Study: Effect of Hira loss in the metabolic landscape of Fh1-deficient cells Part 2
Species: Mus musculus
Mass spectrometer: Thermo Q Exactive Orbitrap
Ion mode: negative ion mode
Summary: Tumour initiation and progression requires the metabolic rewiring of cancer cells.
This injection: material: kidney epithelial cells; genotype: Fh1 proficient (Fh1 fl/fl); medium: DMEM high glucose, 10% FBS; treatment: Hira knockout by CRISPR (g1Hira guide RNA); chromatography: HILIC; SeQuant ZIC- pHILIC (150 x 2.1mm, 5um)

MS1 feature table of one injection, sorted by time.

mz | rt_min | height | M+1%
272.087 | 9.24 | 1.6e5 | -
115.921 | 9.24 | 1.3e5 | -
292.017 | 9.24 | 1.2e5 | -
310.139 | 9.24 | 1.1e5 | -
681.268 | 9.24 | 1.0e5 | -
322.096 | 9.24 | 9.5e4 | -
394.114 | 9.24 | 9.3e4 | -
523.247 | 9.24 | 8.8e4 | -
261.984 | 9.24 | 8.3e4 | -
383.101 | 9.26 | 9.2e5 | -
306.100 | 9.26 | 9.0e5 | 12
74.025 | 9.26 | 5.4e5 | -
307.095 | 9.26 | 4.3e5 | -
275.066 | 9.26 | 1.3e5 | -
72.993 | 9.26 | 1.3e5 | -
261.067 | 9.26 | 1.1e5 | -
386.183 | 9.26 | 1.1e5 | -
158.043 | 9.26 | 1.0e5 | -
259.986 | 9.26 | 9.8e4 | -
461.137 | 9.26 | 9.5e4 | -
71.014 | 9.28 | 7.8e5 | -
72.009 | 9.28 | 6.2e5 | -
139.007 | 9.28 | 2.4e5 | -
74.531 | 9.28 | 2.1e5 | -
92.026 | 9.28 | 1.3e5 | -
217.038 | 9.28 | 1.2e5 | -
422.114 | 9.28 | 9.9e4 | -
111.045 | 9.28 | 8.7e4 | -
124.040 | 9.28 | 8.0e4 | -
119.048 | 9.30 | 3.3e5 | -
454.241 | 9.30 | 2.6e5 | 34
382.104 | 9.30 | 2.4e5 | -
118.066 | 9.30 | 1.6e5 | -
118.017 | 9.30 | 1.3e5 | -
118.058 | 9.30 | 1.1e5 | -
328.125 | 9.30 | 1.1e5 | -
160.062 | 9.30 | 9.6e4 | -
118.041 | 9.30 | 9.5e4 | -
260.075 | 9.30 | 7.6e4 | -
316.125 | 9.30 | 7.5e4 | -
140.033 | 9.30 | 6.9e4 | -
274.177 | 9.33 | 3.1e5 | -
118.048 | 9.33 | 2.3e5 | -
305.104 | 9.33 | 2.2e5 | -
301.122 | 9.33 | 1.6e5 | -
240.144 | 9.33 | 1.5e5 | -
172.993 | 9.33 | 1.1e5 | -
378.137 | 9.33 | 8.6e4 | -
258.982 | 9.35 | 7.6e5 | -
280.104 | 9.35 | 5.7e5 | 7
418.192 | 9.35 | 3.5e5 | -
212.054 | 9.35 | 3.4e5 | -
546.172 | 9.35 | 2.8e5 | -
548.173 | 9.35 | 2.2e5 | -
320.097 | 9.35 | 2.0e5 | -
401.076 | 9.35 | 1.6e5 | -
100.004 | 9.35 | 1.1e5 | -
114.028 | 9.35 | 1.1e5 | -
259.105 | 9.35 | 1.0e5 | -
83.014 | 9.35 | 9.6e4 | -
486.164 | 9.35 | 8.1e4 | -
200.054 | 9.37 | 5.8e5 | -
211.001 | 9.37 | 2.0e5 | -
97.030 | 9.37 | 1.3e5 | -
430.157 | 9.37 | 1.1e5 | -
225.062 | 9.37 | 1.1e5 | -
145.062 | 9.37 | 6.8e4 | -
71.014 | 9.39 | 9.3e5 | -
87.009 | 9.39 | 6.7e5 | -
85.030 | 9.39 | 6.5e5 | -
75.009 | 9.39 | 1.9e5 | -
369.086 | 9.39 | 1.7e5 | -
391.065 | 9.39 | 1.5e5 | -
125.024 | 9.39 | 1.2e5 | -
330.123 | 9.39 | 1.1e5 | -
174.077 | 9.39 | 1.1e5 | -
529.172 | 9.39 | 9.9e4 | -
558.192 | 9.39 | 8.4e4 | -
146.013 | 9.39 | 8.1e4 | -
143.035 | 9.41 | 7.0e5 | -
131.035 | 9.41 | 4.1e5 | -
310.130 | 9.41 | 2.1e5 | -
368.156 | 9.41 | 2.0e5 | -
78.919 | 9.41 | 1.8e5 | -
290.088 | 9.41 | 1.3e5 | -
525.219 | 9.41 | 1.3e5 | -
265.148 | 9.41 | 1.2e5 | -
580.174 | 9.41 | 8.9e4 | -
299.099 | 9.41 | 8.1e4 | -
445.083 | 9.41 | 8.0e4 | -
385.117 | 9.41 | 8.0e4 | -
381.103 | 9.41 | 7.9e4 | -
95.976 | 9.41 | 7.7e4 | -
265.048 | 9.43 | 3.4e5 | -
465.198 | 9.43 | 1.7e5 | -
384.104 | 9.43 | 1.4e5 | -
227.093 | 9.43 | 1.3e5 | -
141.017 | 9.43 | 1.0e5 | -
169.066 | 9.43 | 9.4e4 | -
244.171 | 9.43 | 9.4e4 | -
256.086 | 9.43 | 9.1e4 | -
361.125 | 9.43 | 8.4e4 | -
136.991 | 9.43 | 7.7e4 | -
300.112 | 9.43 | 6.8e4 | -
194.049 | 9.45 | 2.9e5 | -
310.115 | 9.45 | 2.7e5 | -
379.065 | 9.45 | 2.6e5 | -
313.051 | 9.45 | 2.0e5 | -
176.056 | 9.45 | 1.9e5 | -
95.014 | 9.45 | 1.8e5 | -
218.078 | 9.45 | 1.6e5 | -
90.028 | 9.45 | 1.3e5 | -
374.113 | 9.45 | 1.3e5 | -
117.929 | 9.45 | 6.6e4 | -
410.090 | 9.45 | 6.5e4 | -
260.980 | 9.47 | 7.7e5 | -
199.001 | 9.47 | 5.0e5 | -
382.048 | 9.47 | 3.8e5 | -
482.092 | 9.47 | 2.3e5 | -
244.119 | 9.47 | 2.3e5 | -
206.010 | 9.47 | 2.2e5 | -
80.917 | 9.47 | 1.9e5 | -
472.118 | 9.47 | 1.6e5 | -
99.009 | 9.47 | 1.6e5 | -
218.010 | 9.47 | 1.1e5 | -
326.053 | 9.47 | 1.0e5 | -
243.966 | 9.47 | 8.9e4 | -
79.955 | 9.47 | 8.4e4 | -
269.212 | 9.47 | 8.3e4 | -
99.020 | 9.47 | 7.8e4 | -
126.056 | 9.47 | 6.6e4 | -
124.002 | 9.49 | 7.8e5 | -
98.025 | 9.49 | 7.3e5 | -
436.113 | 9.49 | 2.7e5 | -
415.104 | 9.49 | 1.5e5 | -
607.108 | 9.49 | 1.4e5 | -
273.000 | 9.49 | 1.3e5 | -
418.001 | 9.49 | 1.3e5 | -
135.082 | 9.49 | 1.1e5 | -
221.984 | 9.49 | 9.2e4 | -
286.978 | 9.49 | 8.4e4 | -
543.016 | 9.49 | 8.4e4 | -
353.090 | 9.49 | 6.8e4 | -
73.030 | 9.51 | 8.6e5 | -
585.125 | 9.51 | 3.4e5 | -
433.114 | 9.51 | 3.3e5 | -
460.111 | 9.51 | 1.6e5 | -
324.016 | 9.51 | 1.5e5 | -
431.092 | 9.51 | 1.4e5 | -
124.046 | 9.51 | 1.4e5 | -
191.129 | 9.51 | 1.3e5 | -
263.071 | 9.51 | 1.3e5 | -
492.121 | 9.51 | 1.1e5 | -
521.034 | 9.53 | 3.5e5 | -
123.990 | 9.53 | 3.0e5 | -
710.140 | 9.53 | 2.0e5 | -
646.049 | 9.53 | 1.7e5 | -
319.064 | 9.53 | 8.3e4 | -
123.978 | 9.53 | 8.0e4 | -
141.019 | 9.53 | 6.6e4 | -
88.040 | 9.55 | 9.3e5 | -
124.023 | 9.55 | 3.7e5 | -
124.025 | 9.55 | 2.1e5 | -
320.092 | 9.55 | 1.8e5 | -
166.975 | 9.55 | 1.2e5 | -
835.156 | 9.55 | 1.1e5 | -
396.019 | 9.55 | 9.1e4 | -
445.107 | 9.55 | 9.1e4 | -
124.030 | 9.55 | 6.6e4 | -
121.041 | 9.55 | 6.5e4 | -
624.067 | 9.57 | 7.7e5 | 17
305.045 | 9.57 | 7.2e5 | 14
79.957 | 9.57 | 5.0e5 | -
123.992 | 9.57 | 4.1e5 | -
771.064 | 9.57 | 1.7e5 | -
322.081 | 9.57 | 7.4e4 | -
749.082 | 9.59 | 5.7e5 | 19
874.098 | 9.59 | 3.6e5 | 25
79.957 | 9.59 | 2.5e5 | -
278.981 | 9.59 | 2.2e5 | -
106.981 | 9.59 | 1.7e5 | -
243.985 | 9.59 | 1.4e5 | -
109.041 | 9.59 | 9.7e4 | -
117.019 | 9.62 | 7.0e5 | -
149.046 | 9.62 | 2.1e5 | -
164.000 | 9.62 | 1.3e5 | -
880.151 | 9.62 | 1.1e5 | -
73.030 | 9.64 | 8.5e5 | -
374.037 | 9.64 | 1.5e5 | -
756.155 | 9.64 | 1.4e5 | -
180.067 | 9.64 | 1.0e5 | -
264.161 | 9.64 | 9.4e4 | -
124.045 | 9.66 | 3.2e5 | -
505.107 | 9.66 | 2.8e5 | -
124.015 | 9.66 | 2.8e5 | -
630.122 | 9.66 | 2.7e5 | -
631.141 | 9.66 | 2.6e5 | 31
123.998 | 9.66 | 2.5e5 | -
123.997 | 9.66 | 2.4e5 | -
123.968 | 9.66 | 2.2e5 | -
